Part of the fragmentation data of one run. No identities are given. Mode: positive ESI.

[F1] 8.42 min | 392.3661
(113.130;9.5);(115.120;18.6);(151.097;59.0);(151.973;7.1);(152.105;22.4);(155.822;12.9);(180.990;20.9);(186.888;16.2);(198.889;13.3);(297.016;6.7);(313.306;20.9);(331.324;14.3);(349.308;15.7);(351.282;4.8);(353.314;15.2);(363.435;8.1);(372.014;19.5);(375.346;100.0);(376.352;29.5);(376.450;6.2);(377.358;16.2);(378.043;8.1);(378.366;21.4);(384.377;19.0);(389.737;15.7);(392.366;11.4)

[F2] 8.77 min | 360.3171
(105.108;22.8);(111.044;31.6);(158.964;100.0);(159.089;18.4);(207.121;27.2);(226.953;97.8);(226.985;40.5);(249.233;15.4);(293.167;27.9);(312.914;44.9);(341.280;22.1);(356.878;8.8);(358.260;20.6);(358.309;28.7)

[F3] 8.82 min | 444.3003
(174.003;7.6);(210.189;13.9);(218.890;6.6);(226.945;14.2);(231.045;10.9);(232.982;10.6);(233.064;10.1);(242.924;11.1);(255.175;10.9);(278.763;8.6);(305.167;10.9);(311.324;6.6);(312.688;13.2);(334.293;8.9);(368.855;10.6);(376.312;8.9);(377.096;7.3);(378.857;9.1);(378.895;8.1);(379.915;9.4);(401.360;8.1);(403.308;11.1);(425.327;8.6);(426.738;7.6);(427.248;8.9);(441.352;14.7);(442.355;10.9);(444.305;100.0)

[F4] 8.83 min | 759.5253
(90.977;26.9);(149.091;21.7);(229.001;21.1);(244.106;24.6);(265.156;17.7);(307.180;19.4);(319.073;22.3);(335.178;18.3);(366.134;20.0);(381.344;22.9);(388.851;24.6);(430.909;25.1);(437.262;22.9);(488.332;23.4);(577.424;20.6);(586.315;22.9);(634.105;17.7);(691.512;18.9);(692.439;20.6);(693.544;18.9);(713.579;18.3);(717.758;28.6);(756.509;26.9);(756.549;23.4);(757.545;26.9);(757.624;100.0);(757.781;22.3);(759.534;51.4)

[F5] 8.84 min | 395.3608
(105.071;28.4);(117.943;51.3);(123.121;40.5);(133.099;100.0);(134.114;64.9);(136.073;46.0);(139.142;43.2);(143.080;56.8);(144.091;58.1);(145.105;58.1);(149.137;31.1);(159.109;54.0);(165.155;58.1);(207.215;52.7);(222.874;39.2);(230.274;56.8);(241.204;60.8);(263.272;35.1);(269.222;39.2);(275.271;66.2);(289.285;46.0);(323.139;40.5);(327.230;59.5);(337.195;37.8);(349.881;58.1);(350.954;79.7);(354.813;62.1);(393.293;55.4)

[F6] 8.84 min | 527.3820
(111.111;18.2);(151.110;54.5);(184.896;63.6);(211.118;47.0);(226.945;53.0);(236.235;72.7);(250.189;100.0);(255.000;60.6);(320.867;40.9);(336.921;59.1);(372.284;56.1);(382.810;28.8);(428.301;51.5);(456.837;56.1);(457.369;68.2);(472.336;59.1);(491.472;42.4);(500.804;30.3);(508.465;57.6);(509.469;57.6);(509.873;40.9);(510.431;30.3);(511.668;80.3);(524.343;59.1);(524.374;31.8);(525.172;57.6);(525.382;54.5);(525.437;47.0)

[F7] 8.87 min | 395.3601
(122.923;22.5);(125.135;24.3);(131.086;20.2);(143.929;22.0);(145.100;41.0);(159.111;22.0);(159.197;12.1);(187.138;19.7);(219.214;26.6);(225.105;16.2);(227.189;22.0);(233.073;30.1);(241.192;15.6);(279.152;19.7);(297.710;14.5);(298.263;20.2);(299.275;9.8);(314.172;33.5);(343.699;5.2);(370.837;18.5);(373.210;23.7);(393.207;52.6);(393.235;18.5);(393.296;20.2);(395.364;100.0)

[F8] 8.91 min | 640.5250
(106.075;30.4);(242.923;21.6);(283.257;23.4);(311.721;30.4);(312.298;28.1);(341.331;22.8);(364.932;22.8);(367.087;24.0);(379.764;35.7);(381.185;21.6);(495.164;26.3);(502.334;22.8);(527.379;24.0);(553.220;22.2);(555.708;23.4);(597.895;22.2);(603.886;34.5);(604.929;22.2);(613.324;27.5);(623.503;25.7);(624.510;23.4);(625.518;25.1);(626.475;33.9);(629.278;24.6);(637.445;26.3);(638.603;35.7);(638.770;28.1);(640.527;100.0)

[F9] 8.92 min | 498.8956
(158.963;35.7);(226.951;94.3);(227.948;17.1);(239.243;17.1);(289.231;22.3);(294.942;14.0);(331.809;13.0);(362.926;100.0);(363.925;17.1);(364.944;19.2);(365.138;18.7);(366.138;12.4);(388.851;21.8);(391.772;14.0);(430.920;76.2);(431.161;15.0);(432.911;13.0);(456.281;15.0);(456.855;19.2);(466.307;20.7);(468.706;14.0);(473.990;25.4);(482.155;20.2);(490.851;13.0);(496.303;19.2);(496.822;22.3);(497.319;15.0);(497.372;29.5)

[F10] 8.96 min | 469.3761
(125.994;70.7);(200.958;100.0);(321.878;20.7);(329.348;63.8);(339.107;63.8);(351.280;65.5);(390.796;50.0);(407.247;48.3);(416.229;41.4);(429.320;46.6);(430.360;32.7);(451.371;62.1);(452.365;37.9);(456.225;63.8);(463.361;70.7);(463.524;27.6);(463.948;19.0);(464.167;24.1);(465.227;27.6);(466.318;65.5);(466.473;65.5);(467.268;70.7);(467.349;62.1);(467.402;48.3);(467.794;94.8)

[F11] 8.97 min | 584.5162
(226.948;25.1);(227.207;34.6);(228.198;27.7);(242.926;26.4);(254.759;30.8);(255.231;74.8);(256.233;23.9);(283.256;54.1);(286.981;23.3);(294.946;22.0);(311.297;25.1);(378.889;42.1);(443.314;23.3);(446.845;24.5);(451.333;24.5);(542.876;36.5);(543.414;26.4);(553.847;31.4);(553.899;27.7);(566.311;34.0);(572.894;22.6);(581.343;32.7);(581.386;38.4);(581.728;30.8);(581.866;23.3);(582.402;100.0);(582.546;22.6);(582.894;73.0)

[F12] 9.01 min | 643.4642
(111.083;69.5);(127.866;54.3);(135.148;50.9);(182.934;50.9);(207.215;72.9);(226.939;86.4);(226.958;67.8);(227.197;56.0);(230.930;67.8);(243.174;100.0);(306.880;83.0);(348.208;56.0);(417.308;66.1);(457.926;49.1);(498.908;52.6);(499.348;50.9);(500.358;57.6);(517.121;52.6);(545.344;81.3);(610.206;78.0);(616.589;71.2);(623.448;47.4);(624.532;54.3);(640.132;76.3);(640.411;57.6);(640.537;52.6);(641.331;72.9);(641.401;56.0)

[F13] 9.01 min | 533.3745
(115.875;12.5);(226.944;30.0);(248.212;13.2);(263.233;8.7);(269.134;7.0);(277.136;16.0);(287.247;12.2);(291.006;9.4);(317.205;11.2);(421.245;11.2);(426.819;5.9);(430.293;8.7);(430.912;12.5);(455.370;12.2);(465.212;10.8);(507.310;12.9);(512.956;12.2);(519.236;10.1);(530.380;15.0);(530.416;12.2);(530.453;8.0);(531.302;13.2);(531.359;26.1);(531.412;11.8);(531.825;5.9);(533.381;100.0)

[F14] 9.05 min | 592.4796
(119.085;40.6);(127.032;46.4);(171.132;47.8);(184.888;49.3);(185.893;71.0);(226.967;43.5);(235.145;65.2);(242.250;37.7);(257.246;53.6);(320.871;50.7);(330.255;42.0);(389.840;47.8);(409.137;52.2);(456.863;43.5);(457.335;44.9);(522.330;46.4);(524.826;55.1);(533.415;56.5);(549.639;63.8);(557.859;43.5);(562.390;97.1);(563.363;100.0);(583.234;40.6);(589.388;43.5);(589.434;63.8);(590.067;94.2);(590.401;66.7);(590.458;44.9)

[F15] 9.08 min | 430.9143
(158.962;9.1);(182.926;8.9);(192.071;12.7);(192.091;2.9);(226.909;7.1);(226.951;100.0);(230.250;4.2);(237.003;7.1);(245.190;7.1);(294.944;5.2);(310.303;7.5);(311.295;7.7);(311.689;7.1);(312.298;6.0);(312.734;4.6);(339.304;8.5);(339.330;5.2);(362.036;6.7);(362.931;6.0);(366.218;10.4);(379.961;10.4);(389.785;7.5);(410.873;5.2);(413.370;6.7);(420.829;11.6);(428.338;6.9);(429.374;20.0);(429.413;11.4)

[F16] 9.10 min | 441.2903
(137.099;16.1);(158.976;23.4);(200.954;14.1);(226.955;21.0);(227.960;14.6);(309.291;21.0);(315.153;22.9);(361.938;27.3);(403.288;18.5);(409.096;16.6);(425.497;12.2);(438.503;23.4);(439.274;21.5);(439.332;15.6);(439.512;25.4);(441.294;100.0)

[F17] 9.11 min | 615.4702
(207.069;56.7);(226.961;60.0);(316.161;44.5);(318.157;41.1);(333.161;48.9);(358.214;43.3);(361.188;41.1);(447.867;43.3);(474.831;42.2);(477.339;46.7);(480.408;42.2);(499.950;53.3);(544.370;51.1);(545.438;42.2);(572.975;54.5);(575.393;41.1);(582.411;76.6);(582.904;61.1);(583.412;71.1);(583.903;50.0);(610.797;44.5);(611.922;51.1);(612.544;43.3);(612.789;42.2);(613.413;91.1);(613.466;100.0);(613.584;78.9);(613.717;48.9)

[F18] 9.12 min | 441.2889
(86.962;4.3);(201.197;5.2);(226.947;9.2);(306.936;6.9);(375.197;4.3);(401.153;8.1);(425.111;9.8);(438.502;10.7);(439.339;10.7);(439.496;7.8);(441.295;100.0)

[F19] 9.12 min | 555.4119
(147.932;64.9);(155.021;77.2);(216.898;80.7);(243.920;50.9);(255.271;64.9);(286.196;89.5);(314.186;89.5);(314.271;70.2);(352.896;56.1);(361.280;49.1);(389.220;56.1);(422.898;57.9);(443.049;52.6);(485.372;79.0);(504.477;64.9);(522.690;54.4);(531.298;56.1);(533.765;100.0);(539.440;57.9);(552.251;59.7);(552.377;50.9);(552.419;59.7);(552.560;72.0);(552.639;63.2);(553.290;49.1);(553.571;66.7);(553.744;64.9);(553.876;84.2)

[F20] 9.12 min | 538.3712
(200.951;24.4);(202.991;24.9);(238.255;13.5);(336.933;20.2);(350.247;23.8);(362.916;18.7);(404.906;19.7);(406.966;17.1);(425.259;27.5);(427.273;20.7);(453.792;26.4);(469.378;15.5);(501.099;24.4);(504.464;14.5);(513.674;20.7);(517.371;20.2);(522.480;18.7);(523.373;21.2);(523.478;15.5);(532.505;18.1);(535.353;16.6);(535.407;14.0);(535.698;18.7);(535.868;21.2);(536.393;31.1);(536.564;23.3);(536.619;15.0);(538.372;100.0)

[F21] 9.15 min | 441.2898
(160.097;43.7);(222.978;69.1);(258.118;63.6);(263.192;49.1);(299.150;58.2);(306.892;72.8);(342.147;25.5);(364.335;61.8);(392.667;41.8);(436.300;50.9);(438.440;60.0);(439.236;78.2);(439.341;100.0);(439.505;76.4);(439.670;32.8)

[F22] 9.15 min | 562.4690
(158.958;29.2);(162.998;25.2);(197.975;27.2);(217.047;24.5);(226.950;64.0);(233.107;25.9);(252.100;23.8);(285.237;24.5);(294.949;39.5);(305.177;30.6);(305.880;25.9);(306.183;27.2);(307.309;23.8);(362.924;26.5);(381.724;25.2);(393.187;23.8);(422.889;23.1);(430.916;100.0);(441.910;22.4);(445.289;24.5);(450.503;23.1);(491.658;26.5);(498.917;31.3);(523.281;25.2);(530.353;30.6);(559.354;35.4);(560.384;47.6);(560.887;36.7)

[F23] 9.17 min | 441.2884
(105.852;11.9);(226.951;95.2);(268.034;16.7);(308.860;95.2);(371.166;80.9);(385.224;78.6);(401.965;95.2);(421.376;95.2);(423.446;14.3);(424.409;83.3);(427.321;90.5);(432.823;28.6);(437.128;42.9);(438.498;100.0);(439.328;92.9);(439.503;78.6)

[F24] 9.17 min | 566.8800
(145.099;21.9);(158.965;56.7);(226.950;39.0);(241.185;23.0);(294.285;27.8);(294.934;23.0);(301.212;26.2);(361.960;20.8);(362.928;67.4);(363.943;33.7);(430.916;100.0);(432.907;28.9);(498.901;49.7);(500.897;20.8);(507.682;20.3);(524.219;23.5);(531.402;26.7);(542.031;25.7);(545.367;26.2);(563.408;32.1);(563.447;21.4);(563.839;32.6);(564.132;20.8);(564.335;20.8);(564.438;23.5);(564.921;26.2);(565.343;27.3);(566.878;57.2)

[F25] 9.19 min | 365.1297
(96.118;30.8);(104.110;27.0);(123.130;13.2);(158.966;100.0);(159.964;55.9);(226.951;74.8);(227.963;22.6);(242.238;9.4);(243.106;30.2);(246.766;21.4);(251.964;18.9);(255.099;18.9);(311.012;31.4);(311.728;18.2);(315.139;20.7);(362.283;17.6);(363.139;15.1);(363.382;24.5)

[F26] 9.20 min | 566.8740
(103.999;10.9);(158.962;24.4);(226.948;40.0);(235.126;10.6);(244.168;17.1);(250.138;11.8);(272.195;14.7);(294.945;12.6);(337.089;10.0);(362.924;18.8);(405.329;11.8);(420.168;10.3);(420.903;10.6);(427.317;10.3);(430.916;100.0);(431.929;38.5);(432.910;11.5);(497.323;11.5);(498.900;26.8);(534.399;10.6);(544.852;14.7);(551.600;18.2);(554.896;9.7);(563.466;12.4);(563.575;10.6);(564.353;25.3);(564.424;11.8);(564.924;12.4)

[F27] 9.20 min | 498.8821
(90.977;7.7);(121.013;12.8);(131.093;16.4);(158.960;15.0);(164.113;15.7);(226.951;100.0);(227.970;13.5);(228.968;19.0);(294.941;25.2);(297.222;15.7);(310.348;12.0);(320.860;15.3);(333.176;9.5);(362.927;11.7);(363.928;10.2);(365.281;17.9);(380.283;10.6);(383.305;16.4);(412.097;10.9);(428.899;9.9);(429.237;16.1);(430.921;9.1);(433.258;10.9);(439.528;15.0);(459.320;10.9);(496.387;10.6);(496.569;10.6);(497.305;15.3)

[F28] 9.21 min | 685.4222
(189.057;60.9);(226.947;71.0);(233.167;44.9);(270.975;60.9);(283.255;68.1);(297.308;60.9);(309.283;46.4);(327.298;56.5);(362.941;58.0);(391.212;62.3);(429.269;52.2);(430.908;49.3);(483.763;60.9);(526.504;50.7);(536.461;46.4);(612.410;60.9);(617.419;59.4);(646.123;60.9);(655.455;55.1);(656.444;47.8);(664.095;69.6);(664.716;60.9);(681.456;66.7);(682.570;76.8);(682.620;73.9);(682.958;65.2);(683.125;73.9);(683.607;100.0)

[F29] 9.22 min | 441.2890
(135.051;12.4);(222.188;14.3);(238.903;22.9);(239.966;17.1);(242.290;18.6);(260.891;22.4);(306.904;18.6);(387.383;15.2);(403.251;7.6);(421.327;18.6);(422.377;12.9);(438.272;9.5);(438.364;13.3);(438.506;17.6);(439.514;20.5);(441.295;100.0)

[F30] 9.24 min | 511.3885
(253.739;53.2);(262.910;35.5);(301.298;62.9);(306.893;51.6);(307.221;100.0);(322.880;59.7);(337.768;19.3);(373.231;67.7);(378.886;27.4);(441.369;27.4);(441.695;32.2);(452.473;69.3);(452.523;93.6);(460.488;12.9);(469.273;37.1);(469.355;35.5);(479.843;75.8);(489.791;64.5);(508.250;56.4);(508.399;62.9);(509.467;45.1);(509.687;22.6)

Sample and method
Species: Homo sapiens
Mass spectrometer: maXis
Extract: ethanol-water (1:1)
Method: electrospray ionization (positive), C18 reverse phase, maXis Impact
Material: skin swab
Clinical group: healthy
Data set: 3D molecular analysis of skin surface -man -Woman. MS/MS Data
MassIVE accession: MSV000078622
